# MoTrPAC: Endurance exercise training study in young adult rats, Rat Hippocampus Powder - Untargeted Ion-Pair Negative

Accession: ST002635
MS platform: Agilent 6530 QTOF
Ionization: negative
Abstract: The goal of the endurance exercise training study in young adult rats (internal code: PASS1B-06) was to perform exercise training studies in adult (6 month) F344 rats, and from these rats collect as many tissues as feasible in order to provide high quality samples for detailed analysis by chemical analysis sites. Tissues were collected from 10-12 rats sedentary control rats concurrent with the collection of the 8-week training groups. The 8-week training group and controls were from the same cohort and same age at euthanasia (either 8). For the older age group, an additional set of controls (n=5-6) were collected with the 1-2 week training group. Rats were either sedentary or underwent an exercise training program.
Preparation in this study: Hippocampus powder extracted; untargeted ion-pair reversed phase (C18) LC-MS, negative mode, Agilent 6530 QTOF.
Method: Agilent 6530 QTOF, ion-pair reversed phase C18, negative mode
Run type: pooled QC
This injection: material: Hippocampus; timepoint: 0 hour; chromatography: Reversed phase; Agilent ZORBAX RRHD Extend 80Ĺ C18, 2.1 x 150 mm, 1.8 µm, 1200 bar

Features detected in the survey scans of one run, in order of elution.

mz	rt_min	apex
758.014	5.47	1.1e3
811.085	5.47	1.0e3
874.041	5.49	4.3e3
993.144	5.49	2.6e3
865.092	5.49	2.1e3
1133.119	5.49	1.8e3
719.099	5.49	1.7e3
721.068	5.49	1.2e3
577.107	5.49	1.0e3
645.051	5.50	2.4e3
1139.136	5.50	2.2e3
859.077	5.50	1.9e3
102.976	5.50	1.7e3
1170.069	5.50	1.7e3
668.990	5.50	1.7e3
1149.088	5.50	1.6e3
182.013	5.50	1.5e3
536.139	5.50	1.4e3
1155.102	5.50	1.4e3
877.047	5.50	1.3e3
896.026	5.50	1.1e3
897.024	5.50	1.1e3
651.068	5.50	1.0e3
281.082	5.52	1.4e3
541.115	5.52	1.0e3
158.939	5.53	2.5e3
445.990	5.53	1.1e3
578.124	5.55	1.9e3
251.051	5.58	1.2e3
496.025	5.60	1.4e3
593.042	5.60	1.1e3
455.039	5.60	9.6e2
439.042	5.62	2.8e3
521.045	5.62	9.1e2
523.029	5.63	4.3e3
689.018	5.63	1.9e3
165.040	5.63	1.3e3
111.009	5.63	1.1e3
516.008	5.63	1.0e3
380.030	5.65	3.0e3
598.099	5.65	3.0e3
189.004	5.65	2.6e3
210.045	5.65	2.2e3
112.988	5.65	2.2e3
59.015	5.65	2.1e3
589.107	5.65	1.6e3
435.958	5.65	1.2e3
99.009	5.67	2.1e3
1109.305	5.67	1.7e3
262.093	5.67	1.7e3
175.025	5.67	1.5e3
422.929	5.67	1.3e3
117.020	5.67	1.2e3
89.025	5.67	1.2e3
382.031	5.67	1.1e3
668.100	5.67	1.1e3
522.086	5.67	1.0e3
509.156	5.68	1.4e3
782.095	5.68	1.1e3
141.017	5.68	1.1e3
174.016	5.68	9.8e2
142.999	5.70	3.0e3
494.020	5.70	1.6e3
645.122	5.70	1.5e3
690.020	5.70	1.0e3
738.203	5.72	2.1e3
508.110	5.73	1.0e3
467.037	5.75	1.2e3
471.105	5.75	1.1e3
423.040	5.77	1.7e3
681.142	5.77	1.7e3
196.029	5.77	1.6e3
663.131	5.78	1.9e3
441.049	5.78	1.4e3
405.029	5.78	9.2e2
102.976	5.80	3.4e3
592.225	5.80	3.3e3
553.036	5.80	3.1e3
522.108	5.80	2.6e3
1023.978	5.80	2.6e3
57.035	5.80	2.4e3
540.117	5.80	2.2e3
483.980	5.80	2.1e3
610.234	5.80	1.9e3
574.214	5.80	1.6e3
531.127	5.80	9.8e2
419.068	5.82	3.1e3
383.047	5.82	2.7e3
1135.333	5.82	2.3e3
551.139	5.83	3.8e3
550.118	5.83	2.2e3
314.019	5.83	2.2e3
1112.023	5.83	1.0e3
989.278	5.83	9.1e2
541.788	5.85	3.5e3
465.970	5.85	2.9e3
163.025	5.85	2.0e3
1084.027	5.85	1.9e3
504.053	5.85	1.9e3
241.012	5.85	1.7e3
419.963	5.85	1.3e3
447.958	5.85	1.2e3
759.722	5.85	1.2e3
101.025	5.85	9.3e2
582.067	5.87	4.3e3
888.631	5.87	3.4e3
680.044	5.87	3.3e3
343.021	5.87	2.4e3
790.654	5.87	1.8e3
444.818	5.87	1.6e3
1017.965	5.87	1.3e3
737.743	5.87	1.1e3
618.162	5.88	3.5e3
716.138	5.88	2.8e3
294.929	5.88	1.0e3
392.903	5.88	9.8e2
446.822	5.88	9.4e2
196.951	5.88	9.2e2
684.830	5.90	2.6e3
778.021	5.90	9.1e2
560.140	5.92	4.2e3
608.836	5.92	1.5e3
940.712	5.92	9.4e2
820.968	5.93	2.8e3
510.859	5.93	2.4e3
625.009	5.93	1.2e3
722.778	5.93	9.6e2
429.059	5.95	2.1e3
762.732	5.95	1.2e3
706.813	5.95	9.5e2
728.794	5.97	2.2e3
611.144	5.97	1.2e3
314.905	5.98	3.4e3
940.922	5.98	1.2e3
388.065	6.00	1.5e3
216.928	6.00	1.5e3
956.678	6.00	1.4e3
826.770	6.00	1.1e3
428.848	6.02	2.2e3
336.886	6.02	9.5e2
842.737	6.03	4.1e3
532.841	6.03	4.1e3
800.003	6.03	1.2e3
548.813	6.03	1.1e3
858.701	6.05	1.2e3
434.865	6.07	2.1e3
646.783	6.08	2.6e3
750.776	6.08	2.1e3
135.895	6.10	3.8e3
124.992	6.10	1.4e3
652.799	6.10	1.3e3
848.753	6.10	1.0e3
864.718	6.12	1.9e3
962.695	6.12	1.6e3
553.139	6.12	1.4e3
458.009	6.12	1.3e3
137.892	6.13	1.7e3
958.971	6.13	1.1e3
548.807	6.13	9.1e2
132.900	6.15	2.2e3
401.945	6.17	1.1e3
766.742	6.20	1.3e3
399.949	6.20	1.2e3
153.869	6.20	1.1e3
456.011	6.22	2.1e3
99.926	6.22	1.1e3
906.812	6.23	9.1e2
596.916	6.27	1.7e3
476.958	6.27	1.5e3
694.894	6.27	1.3e3
976.902	6.27	1.1e3
574.934	6.27	1.0e3
498.939	6.27	9.5e2
541.033	6.28	2.4e3
604.106	6.28	1.9e3
378.980	6.28	1.4e3
356.998	6.28	1.4e3
155.866	6.28	1.3e3
259.023	6.30	4.2e3
1018.999	6.30	1.6e3
1061.091	6.32	2.4e3
899.039	6.32	1.5e3
412.033	6.32	1.4e3
921.019	6.32	1.2e3
358.948	6.32	1.2e3
850.930	6.32	1.1e3
1181.049	6.32	1.1e3
1012.980	6.32	1.0e3
856.946	6.33	1.9e3
195.811	6.33	1.4e3
758.970	6.33	1.4e3
197.808	6.33	1.1e3
1083.076	6.33	1.0e3
1040.987	6.33	1.0e3
654.977	6.33	9.4e2
736.987	6.35	1.6e3
660.992	6.35	1.2e3
921.026	6.35	1.1e3
752.950	6.35	9.3e2
774.935	6.35	9.2e2
878.928	6.37	9.5e2
1011.031	6.43	2.5e3
243.968	6.43	1.4e3
647.111	6.45	1.1e3
191.020	6.48	1.0e3
406.318	6.50	1.7e3
419.049	6.55	1.7e3
425.065	6.57	9.1e2
89.025	6.60	3.7e3
201.038	6.62	2.7e3
203.083	6.62	2.6e3
319.044	6.62	1.0e3
191.020	6.63	3.8e3
205.077	6.63	2.3e3
116.929	6.63	2.2e3
196.894	6.63	9.1e2
298.024	6.65	1.2e3
59.015	6.67	1.2e3
453.017	6.68	1.6e3
1052.950	6.68	1.1e3
664.997	6.68	1.0e3
841.011	6.68	9.1e2
625.032	6.70	3.6e3
819.028	6.70	1.9e3
462.105	6.70	1.2e3
938.985	6.70	1.2e3
650.958	6.70	1.0e3
776.936	6.70	1.0e3
1158.900	6.70	9.3e2
462.978	6.72	4.2e3
472.063	6.72	4.0e3
991.041	6.72	2.1e3
797.045	6.72	2.0e3
1000.999	6.72	1.7e3
440.992	6.72	1.7e3
866.937	6.72	1.5e3
916.999	6.72	1.3e3
580.980	6.72	1.2e3
1120.961	6.72	1.2e3
1069.021	6.72	1.1e3
398.940	6.72	1.1e3
550.993	6.72	9.9e2
1130.956	6.72	9.2e2
593.067	6.72	9.2e2
754.952	6.72	9.1e2
515.033	6.73	4.1e3
1097.020	6.73	4.0e3
850.970	6.73	3.3e3
431.037	6.73	3.3e3
1022.982	6.73	3.2e3
746.977	6.73	3.2e3
1091.002	6.73	3.1e3
724.996	6.73	3.1e3
897.005	6.73	2.9e3
656.974	6.73	2.9e3
1016.968	6.73	2.4e3
1112.984	6.73	2.4e3
1119.000	6.73	2.0e3
822.971	6.73	1.9e3
1044.966	6.73	1.7e3
1194.997	6.73	1.6e3
1075.034	6.73	1.6e3
491.055	6.73	1.5e3
678.954	6.73	1.2e3
574.966	6.73	1.2e3
560.951	6.73	1.2e3
1110.995	6.73	1.1e3
570.954	6.73	1.1e3
942.929	6.73	1.1e3
1185.034	6.73	1.1e3
470.999	6.73	1.1e3
1188.979	6.73	9.8e2
958.950	6.73	9.4e2
918.992	6.75	3.3e3
634.993	6.75	3.1e3
78.960	6.75	3.1e3
552.983	6.75	2.7e3
752.993	6.75	2.3e3
386.986	6.75	2.0e3
1038.945	6.75	2.0e3
484.960	6.75	1.8e3
844.954	6.75	1.6e3
1134.967	6.75	1.4e3
666.057	6.75	1.4e3
872.951	6.75	1.3e3
1142.945	6.75	1.3e3
970.924	6.75	1.1e3
936.961	6.75	1.1e3
1051.947	6.77	1.8e3
940.974	6.77	1.7e3
300.049	6.77	1.6e3
946.990	6.77	1.6e3
672.184	6.77	1.4e3
672.940	6.77	1.4e3
494.043	6.77	1.2e3
948.947	6.77	1.1e3
768.961	6.77	1.1e3
464.927	6.77	1.0e3
1060.933	6.77	9.9e2
654.116	6.78	3.9e3
848.110	6.78	2.3e3
676.098	6.78	2.2e3
491.033	6.78	1.8e3
485.016	6.78	1.4e3
1042.107	6.78	1.3e3
389.097	6.80	1.9e3
504.083	6.80	1.8e3
103.040	6.80	1.5e3
1037.933	6.80	1.4e3
393.074	6.80	1.4e3
870.092	6.80	1.0e3
395.007	6.80	9.4e2
411.080	6.82	1.4e3
445.049	6.83	1.3e3
217.084	6.83	1.0e3
500.071	6.85	3.5e3
672.084	6.85	2.2e3
999.921	6.85	1.5e3
423.062	6.85	1.1e3
1001.919	6.85	1.1e3
598.048	6.85	1.0e3
866.079	6.85	1.0e3
178.845	6.85	1.0e3
423.029	6.85	9.4e2
635.141	6.87	2.7e3
80.917	6.87	2.5e3
426.037	6.87	9.1e2
473.101	6.88	1.9e3
328.059	6.88	1.7e3
695.092	6.90	2.0e3
440.053	6.90	1.8e3
338.031	6.90	1.6e3
560.019	6.90	1.3e3
610.969	6.90	1.2e3
733.058	6.92	2.0e3
438.956	6.92	1.5e3
607.132	6.92	1.3e3
1087.019	6.92	1.1e3
689.064	6.92	9.5e2
324.087	6.93	3.2e3
366.027	6.93	2.3e3
550.950	6.93	2.0e3
755.041	6.93	1.5e3
924.873	6.93	1.1e3
684.924	6.93	1.0e3
532.225	6.93	1.0e3
252.020	6.93	9.7e2
304.981	6.95	2.6e3
416.975	6.95	2.2e3
388.009	6.95	1.9e3
864.853	6.95	1.5e3
544.932	6.95	1.5e3
678.907	6.95	1.5e3
656.924	6.95	1.4e3
667.087	6.95	1.1e3
283.000	6.95	1.0e3
790.897	6.95	1.0e3
460.134	6.95	1.0e3
582.889	6.95	9.9e2
730.878	6.97	3.4e3
378.935	6.97	3.2e3
222.978	6.97	2.6e3
288.121	6.97	2.3e3
178.884	6.97	2.1e3
448.113	6.97	2.0e3
422.096	6.97	1.3e3
1006.787	6.97	1.1e3
708.896	6.97	1.0e3
340.893	6.97	9.6e2
310.101	6.97	9.5e2
679.996	6.97	9.5e2
677.135	6.97	9.0e2
372.919	6.98	2.1e3
752.860	6.98	1.9e3
524.866	6.98	1.9e3
716.862	6.98	1.7e3
636.857	6.98	1.6e3
984.808	6.98	1.2e3
604.869	6.98	1.2e3
758.880	6.98	1.1e3
470.896	6.98	1.1e3
468.946	6.98	1.1e3
842.861	6.98	1.0e3
886.829	6.98	9.9e2
526.859	6.98	9.3e2
738.843	6.98	9.1e2
618.885	7.00	3.3e3
624.902	7.00	2.3e3
502.883	7.00	1.5e3
640.867	7.00	1.4e3
602.920	7.00	1.2e3
850.836	7.00	1.2e3
998.823	7.00	1.0e3
506.893	7.02	2.6e3
446.097	7.02	2.2e3
512.910	7.02	2.0e3
492.876	7.02	1.0e3
588.900	7.02	9.2e2
476.910	7.03	1.2e3
334.971	7.03	1.1e3
